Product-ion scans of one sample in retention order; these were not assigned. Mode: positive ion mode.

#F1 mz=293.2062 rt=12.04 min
291.262 230
229.953 322
211.946 201
139.967 268
135.971 151
133.972 203
119.955 363
117.960 787
115.964 999
97.950 142

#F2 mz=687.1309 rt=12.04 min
687.131 999
685.433 893
679.475 186
621.401 209
619.419 209
525.344 179
505.334 211
496.320 349
467.317 207
438.783 196

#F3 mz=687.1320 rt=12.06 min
687.134 999
685.434 348
679.451 123
497.326 109
467.807 109
447.279 102
409.763 99
380.749 113
351.216 144
233.175 116

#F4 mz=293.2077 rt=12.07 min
230.970 113
229.959 124
213.947 128
197.967 131
135.973 117
120.027 102
119.956 276
117.959 999
115.964 871
95.053 125

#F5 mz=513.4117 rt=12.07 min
513.409 999
511.381 103
283.260 215
257.268 131
256.261 233
255.185 105
251.131 96
248.244 109
213.140 105
90.981 108

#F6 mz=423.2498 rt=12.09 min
359.216 620
341.201 692
189.005 999
176.984 810
174.988 893
173.011 893
158.993 893
152.994 775
146.981 698
140.984 668

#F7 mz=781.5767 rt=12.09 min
781.576 999
513.336 99
512.320 84
511.326 135
483.283 82
380.244 73
327.294 86
247.828 81
157.094 78
99.077 74

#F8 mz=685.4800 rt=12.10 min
621.414 945
467.313 999
409.261 847
389.251 615
380.744 827
359.036 581
233.174 965
175.135 699
157.105 640
117.087 733

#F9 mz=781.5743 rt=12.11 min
781.572 999
779.506 92
512.328 193
511.318 238
483.294 107
447.278 104
438.292 95
390.220 89
371.236 138
81.029 91

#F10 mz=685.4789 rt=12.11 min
679.458 376
621.408 370
525.356 354
505.334 510
496.330 458
467.798 390
447.293 999
438.288 595
409.264 741
244.161 444

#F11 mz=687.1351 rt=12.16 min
687.132 999
685.429 95
679.454 73
563.372 81
467.304 101
447.288 70
409.272 61
380.250 66
313.200 59
117.092 65

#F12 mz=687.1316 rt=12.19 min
687.134 999
685.428 200
679.461 125
621.412 122
505.327 134
467.814 85
467.310 160
438.282 109
409.265 98
389.246 109

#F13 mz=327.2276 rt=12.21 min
327.227 999
325.213 175
245.875 141
235.898 145
233.899 267
228.894 220
220.867 161
217.883 161
215.891 196
210.882 139

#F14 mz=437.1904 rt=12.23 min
437.190 999
435.326 180
355.261 113
299.126 104
199.146 113
198.126 102
189.007 118
185.016 106
170.994 144
95.091 133

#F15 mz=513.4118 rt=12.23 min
513.411 999
375.349 109
350.255 91
343.223 109
283.259 138
256.260 144
255.941 91
201.041 90
176.975 99
153.062 94

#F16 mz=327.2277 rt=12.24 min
327.227 999
325.210 176
243.884 256
238.872 219
233.900 228
228.898 131
220.865 173
217.883 232
210.883 147
192.874 130

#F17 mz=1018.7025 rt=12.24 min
1018.705 999
738.488 212
737.477 144
679.455 141
564.383 148
503.296 142
389.243 144
206.140 135
157.120 237
87.042 139

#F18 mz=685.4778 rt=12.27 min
679.455 671
564.380 668
563.367 704
496.831 578
447.293 814
438.782 528
438.292 999
409.268 963
389.245 539
351.219 561

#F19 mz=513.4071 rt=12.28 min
513.410 999
385.988 124
375.246 126
345.429 124
345.238 122
343.218 192
311.294 151
283.255 296
256.261 206
162.981 139

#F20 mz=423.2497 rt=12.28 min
321.141 586
231.059 344
213.039 314
209.081 416
199.001 406
189.007 478
174.994 999
173.007 301
170.992 334
156.981 347

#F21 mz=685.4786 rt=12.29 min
679.453 612
621.420 618
505.333 776
467.814 568
467.302 527
447.290 797
409.263 999
390.255 501
389.251 545
313.198 607

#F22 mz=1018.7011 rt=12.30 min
1018.701 999
911.634 148
679.454 124
677.483 97
244.166 102
215.164 91
206.140 156
186.122 110
157.102 163
117.089 131

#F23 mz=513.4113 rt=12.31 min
513.408 999
345.199 99
343.221 153
321.223 105
283.258 102
267.121 99
256.263 270
207.003 112
190.904 132
170.146 99

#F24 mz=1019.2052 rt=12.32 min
1019.202 999
853.575 156
796.524 110
795.520 96
737.478 195
679.442 136
175.132 99
158.128 91
157.104 147
117.089 120

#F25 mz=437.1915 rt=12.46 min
437.193 999
435.276 72
303.125 98
189.005 92
185.015 93
175.010 68
174.988 84
173.015 84
109.100 71
107.970 78

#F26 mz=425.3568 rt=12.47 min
425.358 999
255.081 164
215.031 177
201.020 191
190.999 155
189.004 237
185.011 234
174.989 448
157.023 250
140.978 184

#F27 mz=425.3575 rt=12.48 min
425.358 999
203.015 197
199.025 236
199.006 176
190.993 211
185.008 278
177.001 274
174.991 189
170.991 389
131.000 234

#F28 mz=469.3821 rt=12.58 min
469.383 999
339.175 120
301.216 110
213.043 139
184.986 114
157.029 149
150.025 117
142.998 128
140.068 110
111.906 117

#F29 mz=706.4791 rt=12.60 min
706.478 999
621.418 172
554.882 196
525.854 203
496.817 195
467.299 172
410.277 188
380.235 202
186.123 258
117.090 427

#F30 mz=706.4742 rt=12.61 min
706.475 999
679.455 134
506.337 143
496.331 113
438.284 119
409.768 126
389.248 175
380.247 140
342.219 113
186.126 139

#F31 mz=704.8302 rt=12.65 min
680.464 746
679.468 999
622.408 501
621.406 685
583.396 722
563.369 640
545.866 530
467.307 869
313.188 652
117.091 636

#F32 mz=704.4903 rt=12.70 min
679.456 776
621.428 549
505.332 485
467.309 999
447.286 939
438.292 864
389.252 797
380.241 496
186.120 673
175.132 450

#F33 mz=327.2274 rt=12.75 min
327.227 999
325.212 192
243.881 205
233.898 315
230.871 305
220.869 284
215.889 314
210.883 220
192.874 196
115.962 307

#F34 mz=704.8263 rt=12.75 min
621.417 802
525.346 586
505.334 785
496.826 779
496.326 689
467.801 586
409.264 999
380.240 682
186.122 779
117.095 651

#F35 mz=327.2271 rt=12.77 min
327.227 999
325.214 192
258.888 212
243.883 233
240.873 160
233.900 256
220.868 248
215.890 776
202.862 170
115.962 239

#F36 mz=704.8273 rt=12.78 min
679.451 879
563.367 603
525.351 826
505.332 738
496.322 745
467.802 939
447.290 667
438.289 579
389.252 999
380.240 904

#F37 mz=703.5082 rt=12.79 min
563.369 453
554.367 404
525.348 722
467.305 467
447.289 999
409.258 623
389.247 806
351.223 402
186.122 599
175.136 585

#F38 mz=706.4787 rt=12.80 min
706.481 999
621.413 87
525.348 72
524.327 63
505.328 72
467.308 106
447.289 95
438.283 110
409.264 77
389.246 78

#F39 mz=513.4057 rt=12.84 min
513.408 999
343.218 136
299.194 84
289.121 88
283.260 160
256.258 171
250.189 95
223.096 96
167.017 88
132.002 88

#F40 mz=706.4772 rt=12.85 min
706.477 999
525.349 82
505.340 57
496.322 78
467.806 57
467.305 72
438.289 71
409.261 74
273.183 67
117.091 61

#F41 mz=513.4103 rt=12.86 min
513.408 999
343.228 152
327.220 176
283.265 186
257.265 134
256.261 211
204.093 104
156.144 102
107.963 135
88.075 132

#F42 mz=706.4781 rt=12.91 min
706.477 999
621.416 54
563.365 71
525.347 61
505.333 53
467.302 61
447.293 52
409.264 59
380.244 125
186.123 101

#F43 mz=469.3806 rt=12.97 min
469.383 999
337.164 90
248.006 93
245.069 89
209.081 100
199.022 76
185.007 94
174.986 96
140.070 78
109.111 81

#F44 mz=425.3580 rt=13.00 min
425.355 999
345.188 122
331.992 118
200.997 161
199.002 319
189.003 145
185.010 132
181.047 139
174.990 204
167.034 230

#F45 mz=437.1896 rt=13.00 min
437.189 999
435.309 97
361.122 89
315.152 166
313.164 95
285.096 88
199.025 89
191.105 87
184.208 95
148.987 93

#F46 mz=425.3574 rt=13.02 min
425.357 999
423.269 171
343.191 254
339.181 205
189.004 272
185.003 240
181.056 242
174.993 199
173.006 230
144.989 256

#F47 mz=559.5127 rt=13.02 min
559.512 999
557.435 323
553.150 107
513.421 114
373.225 148
328.232 94
327.227 90
269.122 89
175.034 90
155.147 90

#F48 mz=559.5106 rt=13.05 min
559.515 999
557.430 605
389.305 87
327.220 112
325.200 100
315.185 96
289.121 87
202.217 116
184.994 86
138.054 90

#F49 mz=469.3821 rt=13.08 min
469.384 999
411.348 117
399.172 124
315.187 115
254.927 113
241.028 135
234.095 126
199.023 122
189.049 115
140.065 191

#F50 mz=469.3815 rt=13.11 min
469.382 999
467.528 122
467.262 112
403.233 84
350.861 94
298.143 82
277.256 84
202.025 82
170.991 133
145.071 104

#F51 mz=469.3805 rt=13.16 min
469.381 999
429.195 94
427.151 94
375.231 123
339.183 98
337.180 94
325.038 94
253.093 109
203.015 129
184.070 95

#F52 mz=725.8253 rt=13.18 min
725.824 999
686.447 161
685.429 165
621.429 137
447.296 154
438.773 146
409.758 160
409.273 144
389.237 160
233.171 149

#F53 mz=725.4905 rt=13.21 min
725.490 999
686.438 143
685.433 297
621.411 207
564.388 107
447.286 184
438.283 137
409.261 210
373.235 169
186.120 146

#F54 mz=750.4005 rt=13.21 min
725.819 62
712.370 91
711.373 622
710.380 384
709.372 999
503.389 62
374.225 69
373.229 110
343.214 75
127.112 61

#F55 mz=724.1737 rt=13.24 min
685.427 857
679.446 783
641.935 823
409.271 812
380.231 766
371.261 704
322.199 698
186.122 999
157.105 715
117.089 710

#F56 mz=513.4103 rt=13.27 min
513.407 999
464.248 70
357.148 73
345.051 67
343.224 78
325.052 68
302.103 79
256.259 165
184.980 72
131.925 81

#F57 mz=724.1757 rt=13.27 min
685.429 999
505.332 635
447.287 572
438.782 517
429.275 596
389.244 760
331.211 552
215.143 501
186.124 540
117.090 572

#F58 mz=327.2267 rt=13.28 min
327.226 999
325.209 213
238.874 120
233.900 276
228.895 143
217.886 126
215.890 135
192.871 130
126.971 136
116.969 166

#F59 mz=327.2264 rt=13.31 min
327.227 999
325.214 155
244.881 101
235.896 109
233.898 157
228.901 149
216.889 101
215.889 205
212.877 172
210.882 107

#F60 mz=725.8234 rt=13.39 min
725.825 999
685.433 119
563.369 66
554.866 71
525.349 102
496.832 68
496.323 81
438.277 66
409.255 77
380.244 70

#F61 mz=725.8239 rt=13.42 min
725.824 999
685.427 112
554.367 94
496.824 70
467.300 83
447.291 66
438.282 91
409.765 70
409.265 116
175.129 58

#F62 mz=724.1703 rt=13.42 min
685.431 652
563.376 449
467.310 475
447.291 550
438.278 999
409.768 558
389.248 427
351.227 560
273.181 348
117.091 362

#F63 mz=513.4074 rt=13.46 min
513.408 999
414.810 119
343.216 237
321.254 110
289.141 127
283.257 252
256.087 115
246.078 105
202.062 134
156.136 115

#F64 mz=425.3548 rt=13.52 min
425.354 999
342.176 129
209.087 197
201.000 173
185.005 164
184.985 147
172.996 228
159.036 148
153.023 319
143.019 268

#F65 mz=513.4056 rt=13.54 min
513.406 999
343.222 137
331.245 101
319.218 87
283.258 123
267.039 83
257.261 113
256.264 114
255.048 90
186.109 98

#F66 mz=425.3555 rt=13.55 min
425.352 999
357.207 130
343.196 163
189.012 228
187.014 125
185.010 262
177.004 127
175.997 136
175.010 158
116.979 147

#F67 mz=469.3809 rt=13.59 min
469.382 999
425.197 97
341.181 137
339.179 117
303.188 121
255.075 108
199.031 110
192.999 103
191.006 98
143.000 95

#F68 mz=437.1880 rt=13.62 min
437.192 999
435.317 117
340.099 111
327.225 126
325.211 144
299.211 100
267.107 117
188.999 153
167.035 161
140.067 96

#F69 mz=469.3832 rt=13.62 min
469.382 999
467.285 97
466.530 143
402.136 93
339.178 128
302.151 93
176.979 97
176.010 118
153.022 96
104.973 157

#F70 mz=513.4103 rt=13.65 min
513.404 999
471.388 106
469.125 103
419.141 113
391.209 109
329.244 98
256.258 269
228.237 109
163.072 106
140.065 103

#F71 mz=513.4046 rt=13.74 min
513.410 999
510.522 147
382.798 94
343.216 111
303.012 95
285.203 95
283.262 160
258.273 94
189.166 102
141.835 100

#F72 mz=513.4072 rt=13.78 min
513.407 999
347.095 97
343.219 134
327.221 103
283.260 215
256.260 255
233.183 99
220.133 110
202.090 110
174.017 102

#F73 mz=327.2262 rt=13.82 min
327.226 999
261.890 144
240.871 129
238.876 127
233.901 165
230.863 145
220.864 204
215.899 162
192.872 193
117.957 126

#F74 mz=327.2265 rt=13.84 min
327.226 999
325.208 204
233.898 171
228.894 117
222.866 103
215.884 145
212.880 114
210.885 99
192.873 116
128.964 103

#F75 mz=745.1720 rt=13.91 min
745.172 999
554.354 146
525.343 229
505.328 189
497.328 150
496.828 158
496.314 153
438.281 277
390.248 146
380.241 177

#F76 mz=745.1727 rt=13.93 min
745.169 999
737.492 129
621.408 127
505.327 133
467.308 156
447.289 103
438.284 112
409.261 155
380.252 201
157.098 112

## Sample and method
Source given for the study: environmental samples
Mass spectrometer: maXis
Preparation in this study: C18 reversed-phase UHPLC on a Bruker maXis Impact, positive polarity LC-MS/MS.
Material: bacterial isolate
Setting: cave
Title: Cave Bacteria Metabolic Profiling
MassIVE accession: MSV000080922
